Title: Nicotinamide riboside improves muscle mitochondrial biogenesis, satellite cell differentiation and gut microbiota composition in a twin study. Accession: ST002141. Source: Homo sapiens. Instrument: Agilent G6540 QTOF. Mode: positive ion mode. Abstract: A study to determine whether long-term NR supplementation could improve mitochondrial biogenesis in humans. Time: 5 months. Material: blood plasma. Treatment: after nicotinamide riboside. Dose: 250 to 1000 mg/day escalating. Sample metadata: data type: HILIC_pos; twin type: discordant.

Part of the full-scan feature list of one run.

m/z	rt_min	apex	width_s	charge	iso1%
276.193	10.49	6.0e2	5	-	-
384.402	10.50	8.2e2	23	-	-
123.055	10.50	6.5e2	9	-	-
211.086	10.51	4.2e2	5	-	-
150.112	10.52	9.7e2	16	-	-
225.130	10.52	8.2e2	6	-	-
226.164	10.52	6.0e2	6	-	-
155.082	10.53	6.1e2	6	-	-
127.086	10.55	6.0e2	4	-	-
419.313	10.55	5.4e2	7	-	-
296.216	10.56	7.4e2	6	-	-
152.099	10.56	6.3e2	12	-	-
103.050	10.56	5.5e2	17	-	-
182.139	10.56	5.3e2	9	-	-
310.309	10.56	5.2e2	12	-	-
284.205	10.56	4.0e2	7	-	-
113.070	10.57	4.8e2	6	-	-
114.091	10.57	3.9e2	10	-	-
437.345	10.59	1.1e3	23	-	-
295.212	10.60	1.2e3	17	-	-
222.113	10.60	1.1e3	17	-	-
157.132	10.60	5.5e2	12	-	-
240.182	10.60	4.8e2	3	-	-
289.293	10.60	3.8e2	4	-	-
223.116	10.61	6.0e2	11	-	-
89.060	10.61	5.5e2	35	-	-
309.227	10.62	7.2e2	19	-	-
372.346	10.62	4.5e2	10	-	-
178.121	10.62	4.1e2	6	-	-
383.399	10.63	2.3e3	57	1	34
251.185	10.63	1.1e3	11	-	-
209.137	10.63	8.9e2	25	-	-
325.201	10.63	4.9e2	6	-	-
161.072	10.63	4.8e2	4	-	-
178.107	10.63	4.1e2	10	-	-
179.126	10.64	8.2e2	5	-	-
145.076	10.64	7.3e2	10	-	-
166.121	10.64	4.6e2	9	-	-
208.133	10.65	7.2e2	20	-	-
209.101	10.65	4.7e2	6	-	-
146.078	10.65	4.5e2	8	-	-
237.232	10.66	8.3e2	4	-	-
225.133	10.66	5.9e2	3	-	-
279.159	10.66	5.2e2	8	-	-
168.123	10.67	1.8e3	29	-	-
309.225	10.67	8.6e2	6	-	-
227.173	10.67	7.0e2	4	-	-
143.117	10.67	5.0e2	32	-	-
708.512	10.68	1.8e3	6	1	59
212.149	10.68	1.2e3	30	-	-
707.491	10.68	6.5e2	6	-	-
132.075	10.68	5.2e2	5	-	-
582.591	10.68	4.0e2	4	-	-
223.154	10.69	1.3e3	24	-	-
193.143	10.69	1.3e3	20	-	-
780.633	10.69	7.4e2	6	-	-
196.150	10.71	6.6e2	5	-	-
243.290	10.71	5.2e2	12	-	-
340.351	10.71	4.8e2	31	-	-
235.000	10.72	4.6e2	11	-	-
714.594	10.72	4.0e2	5	-	-
728.606	10.72	4.0e2	5	-	-
123.083	10.73	4.8e2	3	-	-
225.128	10.73	4.4e2	7	-	-
694.490	10.73	3.8e2	4	-	-
203.064	10.74	6.9e2	8	-	-
111.055	10.75	7.3e2	7	-	-
363.312	10.75	5.9e2	4	-	-
593.597	10.75	5.3e2	5	-	-
756.633	10.75	5.0e2	3	-	-
550.631	10.75	4.6e2	2	-	-
571.460	10.75	3.9e2	4	-	-
740.643	10.75	3.8e2	5	-	-
508.545	10.76	4.5e2	5	-	-
109.076	10.77	1.2e3	15	-	-
312.328	10.79	7.5e2	6	-	-
129.103	10.79	6.5e2	2	-	-
172.956	10.79	5.8e2	13	-	-
211.086	10.79	4.5e2	8	-	-
155.081	10.80	3.8e2	9	-	-
147.055	10.81	5.1e2	21	-	-
256.175	10.82	6.0e2	5	-	-
684.606	10.82	5.6e2	8	-	-
683.597	10.82	5.2e2	5	-	-
294.206	10.82	4.2e2	7	-	-
227.174	10.83	6.2e2	4	-	-
363.309	10.83	4.7e2	7	-	-
295.210	10.83	4.4e2	8	-	-
325.198	10.83	4.0e2	4	-	-
700.625	10.84	8.9e2	7	1	61
224.129	10.84	8.5e2	9	-	-
229.198	10.84	6.8e2	7	-	-
213.101	10.85	5.2e2	5	-	-
288.292	10.85	5.1e2	9	-	-
754.684	10.85	4.0e2	4	-	-
820.738	10.86	6.2e2	5	-	-
808.739	10.87	5.6e2	6	-	-
688.522	10.87	5.3e2	11	-	-
794.722	10.87	4.2e2	7	-	-
453.399	10.88	6.7e2	12	-	-
